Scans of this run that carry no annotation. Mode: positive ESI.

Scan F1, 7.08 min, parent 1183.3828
{"peakList": [[937.1125, 96], [993.6480, 78], [1050.1871, 119], [1087.3336, 121], [1120.3571, 449], [1120.6949, 108], [1123.7291, 85], [1173.2567, 122], [1177.7130, 102], [1183.3832, 1000]]}

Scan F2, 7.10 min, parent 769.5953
{"peakList": [[341.3048, 70], [342.3080, 67], [627.5329, 113], [628.5367, 1000]]}

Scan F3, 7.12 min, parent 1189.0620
{"peakList": [[937.1126, 66], [993.6484, 63], [1050.1919, 56], [1120.3571, 323], [1120.7013, 71], [1173.2550, 72], [1177.7051, 78], [1183.3763, 1000], [1183.7240, 280], [1189.0566, 103]]}

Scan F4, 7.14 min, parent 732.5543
{"peakList": [[184.0727, 143], [591.5342, 1000], [732.5597, 971]]}

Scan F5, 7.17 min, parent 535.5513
{"peakList": [[252.2683, 100], [253.2723, 84], [264.2689, 874], [265.2723, 1000], [282.2803, 128], [283.2830, 138], [505.5177, 71], [517.5194, 199]]}

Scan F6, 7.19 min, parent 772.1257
{"peakList": [[184.0737, 69], [264.2696, 128], [562.5562, 48], [574.5547, 311], [576.5695, 40], [592.5671, 367], [610.5757, 48], [630.5494, 32], [754.6202, 1000]]}

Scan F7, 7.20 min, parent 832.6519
{"peakList": [[184.0730, 114], [774.5980, 1000], [832.6520, 528]]}

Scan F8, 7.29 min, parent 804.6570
{"peakList": [[184.0738, 117], [388.2605, 42], [417.3362, 101], [663.5703, 52], [746.6058, 1000]]}

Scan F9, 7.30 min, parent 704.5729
{"peakList": [[312.2625, 61], [313.2700, 92], [314.2773, 76], [339.2890, 193], [340.2930, 329], [341.2959, 231], [364.2608, 99], [365.2649, 165], [366.2692, 77], [563.5374, 1000]]}

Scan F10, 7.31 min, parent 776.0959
{"peakList": [[125.0011, 35], [184.0733, 845], [185.0761, 125], [294.3171, 32], [385.2739, 1000], [392.2929, 534], [508.2763, 105], [635.5419, 343], [758.5316, 39], [773.1266, 45]]}

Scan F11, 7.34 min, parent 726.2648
{"peakList": [[335.2517, 116], [337.2730, 116], [339.2889, 1000], [388.2626, 523], [390.2564, 94], [390.2768, 258], [390.2956, 110], [392.3042, 275], [585.4938, 153], [585.5498, 384]]}

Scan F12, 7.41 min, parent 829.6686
{"peakList": [[184.0719, 117], [265.2720, 26], [390.2753, 30], [605.5468, 174], [649.6312, 51], [667.6432, 66], [728.5584, 179], [811.6801, 130], [812.6549, 38], [829.6781, 1000]]}

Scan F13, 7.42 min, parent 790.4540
{"peakList": [[125.0000, 45], [184.0733, 1000], [185.0763, 414], [186.0779, 172], [605.5491, 57], [788.1002, 86]]}

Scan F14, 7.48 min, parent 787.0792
{"peakList": [[184.0731, 1000], [185.0765, 73], [264.2679, 94], [588.5723, 176], [606.5821, 195], [607.5886, 40], [768.6336, 526], [769.6372, 120], [787.0699, 59]]}

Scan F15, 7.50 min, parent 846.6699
{"peakList": [[184.0736, 106], [661.6128, 542], [788.6172, 1000]]}

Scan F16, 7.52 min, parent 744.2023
{"peakList": [[184.0721, 389], [339.2876, 207], [340.2952, 415], [354.3106, 167], [405.2868, 192], [406.3059, 115], [603.5104, 390], [603.5358, 1000], [603.5681, 305], [629.5453, 111]]}

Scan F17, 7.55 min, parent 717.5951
{"peakList": [[325.2716, 189], [326.2769, 188], [339.2901, 851], [340.2932, 1000], [378.2775, 530], [379.2805, 511], [392.2932, 87], [393.2955, 98], [576.5442, 597], [699.5566, 78]]}

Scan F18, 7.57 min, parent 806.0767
{"peakList": [[184.0723, 1000], [294.3129, 64], [392.2904, 334], [393.2951, 284], [413.3057, 509], [414.3083, 671], [415.3116, 72], [537.3215, 65], [664.5683, 361], [665.5853, 53]]}

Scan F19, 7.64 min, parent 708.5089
{"peakList": [[439.2029, 37], [495.2660, 112], [551.3265, 135], [607.3911, 239], [663.4539, 516], [708.5141, 1000]]}

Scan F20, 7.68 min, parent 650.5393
{"peakList": [[353.2685, 199], [355.2778, 75], [379.2850, 299], [405.2924, 83], [407.3187, 75], [545.4615, 80], [573.4901, 172], [632.6157, 625], [633.5182, 88], [650.5351, 1000]]}

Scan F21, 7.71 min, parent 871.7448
{"peakList": [[184.0736, 124], [686.6151, 262], [788.6008, 33], [813.6822, 1000]]}

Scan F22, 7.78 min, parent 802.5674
{"peakList": [[184.0737, 311], [264.2692, 67], [265.2725, 58], [603.5903, 76], [604.5929, 216], [620.5994, 46], [621.6007, 92], [622.6028, 269], [783.6531, 48], [784.6571, 1000]]}

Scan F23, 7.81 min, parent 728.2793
{"peakList": [[308.2878, 54], [339.2916, 1000], [390.2753, 657], [462.3015, 111], [587.5498, 375], [710.5617, 83]]}

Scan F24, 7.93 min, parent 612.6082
{"peakList": [[264.2680, 190], [313.2728, 554], [339.2892, 564], [577.5182, 1000], [595.5286, 100]]}

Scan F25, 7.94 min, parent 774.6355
{"peakList": [[184.0732, 164], [633.5801, 261], [774.6295, 1000]]}

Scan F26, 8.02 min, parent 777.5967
{"peakList": [[184.0750, 58], [385.2759, 50], [386.2655, 47], [392.2907, 50], [633.5760, 39], [634.5773, 104], [634.6019, 98], [635.5800, 193], [636.5891, 1000]]}

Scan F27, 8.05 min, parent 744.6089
{"peakList": [[184.0736, 33], [308.3305, 33], [321.3150, 54], [339.2892, 1000], [353.3039, 195], [392.2929, 106], [406.3076, 521], [462.3099, 50], [603.5664, 537], [726.5834, 50]]}

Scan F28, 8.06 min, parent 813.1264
{"peakList": [[184.0731, 114], [266.2838, 30], [284.2951, 73], [614.6211, 47], [632.6317, 849], [633.6373, 109], [650.6431, 1000], [651.6486, 203], [794.6776, 109]]}

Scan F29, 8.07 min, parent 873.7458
{"peakList": [[184.0731, 131], [687.6260, 46], [688.6301, 461], [815.6997, 1000], [816.6503, 30]]}

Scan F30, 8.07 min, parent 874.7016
{"peakList": [[184.0733, 81], [689.6441, 337], [816.6478, 1000]]}

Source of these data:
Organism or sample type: Mus musculus
This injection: material: sciatic nerve; strain: C57BL/6; time: 16 weeks of age; treatment: high-fat diet
Project: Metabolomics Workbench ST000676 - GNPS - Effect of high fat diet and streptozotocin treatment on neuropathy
